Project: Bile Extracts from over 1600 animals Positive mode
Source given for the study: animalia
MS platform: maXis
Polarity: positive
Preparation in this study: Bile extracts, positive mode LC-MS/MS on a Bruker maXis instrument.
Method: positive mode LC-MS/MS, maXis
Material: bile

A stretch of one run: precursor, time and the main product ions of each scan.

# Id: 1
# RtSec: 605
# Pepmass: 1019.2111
# m/e height
175.126 3
186.132 4
216.924 5
226.960 13
244.162 3
291.208 3
362.924 4
371.231 5
421.219 13
430.896 3
483.079 3
679.005 3
811.537 3
828.596 4
884.724 3
885.724 5
897.757 3
1015.671 3
1015.716 3
1015.759 4
1016.550 4
1016.689 6
1016.771 4
1017.249 3
1017.561 3
1017.597 3
1017.694 10
1019.215 100
$$$$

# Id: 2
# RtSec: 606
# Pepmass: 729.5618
# m/e height
169.049 1
229.111 1
321.140 1
345.197 1
421.230 1
447.316 1
661.550 1
661.596 1
685.436 8
686.340 1
686.436 5
686.808 1
687.446 1
705.471 1
725.586 4
726.452 1
726.515 2
726.592 6
727.332 1
727.460 7
727.605 17
729.561 100
$$$$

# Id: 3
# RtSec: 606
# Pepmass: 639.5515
# m/e height
158.969 1
200.957 1
222.131 1
225.108 1
226.949 1
233.080 1
268.122 1
282.267 1
296.891 1
298.985 1
369.355 1
500.666 1
504.496 1
568.436 1
569.407 1
597.470 1
636.501 1
637.388 1
637.537 4
639.549 100
$$$$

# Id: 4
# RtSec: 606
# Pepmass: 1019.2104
# m/e height
107.969 4
186.120 4
216.916 9
226.955 5
268.950 4
270.978 4
294.944 4
307.157 4
329.180 4
335.109 4
362.939 4
421.139 4
421.226 11
422.250 5
538.495 4
621.491 5
633.362 4
817.115 4
855.468 4
885.723 8
886.730 5
953.750 5
953.808 4
1015.768 4
1016.612 4
1016.706 7
1016.748 6
1019.202 100
$$$$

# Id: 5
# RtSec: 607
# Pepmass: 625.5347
# m/e height
158.972 3
216.921 2
218.924 2
226.951 4
321.140 2
355.283 10
369.289 2
421.177 2
421.232 5
477.977 2
540.003 5
621.951 2
622.029 16
622.472 2
622.509 5
623.032 5
623.406 4
623.518 54
625.534 100
$$$$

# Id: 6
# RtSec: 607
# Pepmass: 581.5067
# m/e height
226.921 2
355.288 3
541.420 2
578.456 2
578.657 2
579.336 4
579.374 4
579.493 54
581.508 100
$$$$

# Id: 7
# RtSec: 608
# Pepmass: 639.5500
# m/e height
109.112 1
158.970 1
177.163 1
267.217 1
268.970 1
299.114 1
369.362 1
375.246 1
421.241 1
443.345 1
457.325 1
504.959 1
569.452 1
605.868 1
631.126 1
637.374 1
637.442 1
637.489 2
637.535 4
639.550 100
$$$$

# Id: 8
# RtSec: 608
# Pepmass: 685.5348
# m/e height
117.096 2
681.547 2
681.785 2
681.942 2
682.004 1
682.133 2
682.193 2
682.384 1
682.455 7
682.561 7
682.701 3
682.794 2
683.139 1
683.436 11
683.575 36
685.532 100
$$$$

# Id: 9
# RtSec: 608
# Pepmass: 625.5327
# m/e height
145.995 1
158.967 3
216.927 2
226.953 3
311.300 2
340.369 1
351.943 2
355.274 4
356.271 2
369.300 2
421.231 5
455.971 2
477.987 1
539.952 1
540.010 3
621.869 1
621.910 2
622.024 17
622.407 2
622.510 3
622.611 1
622.930 1
623.028 4
623.316 1
623.372 2
623.428 3
623.518 29
625.534 100
$$$$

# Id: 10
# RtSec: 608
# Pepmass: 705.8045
# m/e height
115.084 4
158.967 6
175.139 5
226.911 4
226.951 30
227.952 4
243.140 6
350.217 4
362.925 8
421.215 5
430.906 5
634.565 10
635.585 7
639.398 6
686.794 19
687.138 18
687.463 5
687.803 5
702.171 6
702.483 6
702.560 7
702.806 4
703.456 10
703.520 20
703.553 23
703.964 9
704.201 6
705.811 100
$$$$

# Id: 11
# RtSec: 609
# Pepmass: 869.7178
# m/e height
111.123 3
175.153 2
226.954 11
293.211 5
319.225 8
321.162 3
321.242 12
322.209 3
322.242 2
337.290 2
347.251 2
551.491 4
552.527 2
573.488 3
575.490 2
587.422 2
587.459 3
613.479 13
614.396 3
614.480 5
615.484 12
616.426 2
616.473 5
641.509 2
866.662 3
867.644 4
867.691 4
869.719 100
$$$$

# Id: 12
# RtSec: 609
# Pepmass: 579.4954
# m/e height
210.116 2
211.101 1
260.900 1
314.936 1
355.252 1
373.231 1
507.497 1
508.315 1
523.490 1
539.426 1
563.505 1
577.480 2
579.492 100
$$$$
